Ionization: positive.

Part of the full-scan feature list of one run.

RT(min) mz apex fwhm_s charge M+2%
17.73 622.632 8.7e1 6 - -
17.73 563.539 5.8e1 10 - -
17.74 609.614 6.6e1 5 - -
17.74 676.669 5.9e1 5 - -
17.74 538.536 5.9e1 14 - -
17.75 550.531 6.4e1 3 - -
17.75 602.562 6.0e1 4 - -
17.76 604.579 8.5e1 15 - -
17.76 636.638 8.5e1 5 - -
17.76 594.597 8.1e1 5 - -
17.76 620.612 7.8e1 5 - -
17.76 587.520 6.5e1 8 - -
17.76 593.580 6.0e1 26 - -
17.76 635.629 6.0e1 6 - -
17.76 616.584 5.9e1 7 - -
17.76 645.600 5.5e1 5 - -
17.76 563.525 5.4e1 4 - -
17.76 644.614 5.3e1 5 - -
17.77 624.639 6.7e1 4 - -
17.77 605.575 6.5e1 3 - -
17.77 575.535 5.3e1 8 - -
17.77 588.544 5.2e1 4 - -
17.78 658.614 6.2e1 6 - -
17.78 579.563 6.1e1 10 - -
17.78 577.547 5.7e1 10 - -
17.78 601.547 5.5e1 8 - -
17.79 146.982 2.3e2 10 - -
17.79 103.959 1.5e2 8 - -
17.79 608.607 8.7e1 19 - -
17.81 449.796 5.5e2 2 1 -
17.81 486.827 1.5e2 5 1 -
17.81 190.984 5.3e1 4 - -
17.82 149.957 3.0e2 2 - -
17.82 151.955 1.7e2 2 - -
17.82 303.887 1.5e2 4 - -
17.82 153.956 1.4e2 3 - -
17.82 102.509 1.3e2 2 - -
17.82 308.891 1.0e2 2 - -
17.82 304.895 7.2e1 3 - -
17.83 270.891 1.2e2 3 - -
17.83 282.913 9.4e1 4 - -
17.83 271.897 5.4e1 3 - -
17.84 241.887 4.6e2 7 1 34
17.84 201.011 8.6e1 5 - -
17.84 300.902 5.8e1 3 - -
17.85 274.870 7.1e1 4 - -
17.88 239.896 6.4e1 5 - -
17.89 213.894 7.9e1 7 - -
17.89 131.934 7.6e1 4 - -
17.90 172.962 6.6e1 4 - -
17.91 158.963 3.9e2 17 - -
17.91 199.984 8.0e1 3 - -
17.92 128.954 1.7e2 18 - -
17.93 154.996 1.8e2 19 - -
17.94 201.013 7.8e1 9 - -
17.95 110.019 2.1e2 17 - -
17.95 258.891 1.7e2 23 - -
17.95 111.978 1.1e2 18 - -
17.95 453.792 6.8e1 9 - -
17.95 112.961 5.5e1 8 - -
17.96 130.969 2.1e2 20 1 -
17.96 303.891 8.5e1 10 - -
17.96 142.965 8.2e1 15 - -
17.97 182.987 1.9e2 13 - -
17.97 147.973 6.8e1 7 - -
17.97 171.997 5.4e1 15 - -
17.99 113.963 5.7e2 27 - -
17.99 141.958 6.5e2 51 - -
17.99 408.794 8.0e1 7 - -
18.00 363.797 8.0e1 14 - -
18.00 147.971 5.7e1 8 - -
18.08 287.895 1.1e2 20 - -
18.09 159.972 9.0e1 26 - -
18.10 139.967 7.3e1 22 - -
18.16 114.969 5.9e1 12 - -
18.17 246.867 1.9e2 21 1 -
18.17 363.793 5.4e1 5 - -
18.17 111.973 5.4e1 9 - -
18.19 142.964 8.0e1 18 - -
18.94 118.946 5.4e1 38 - -
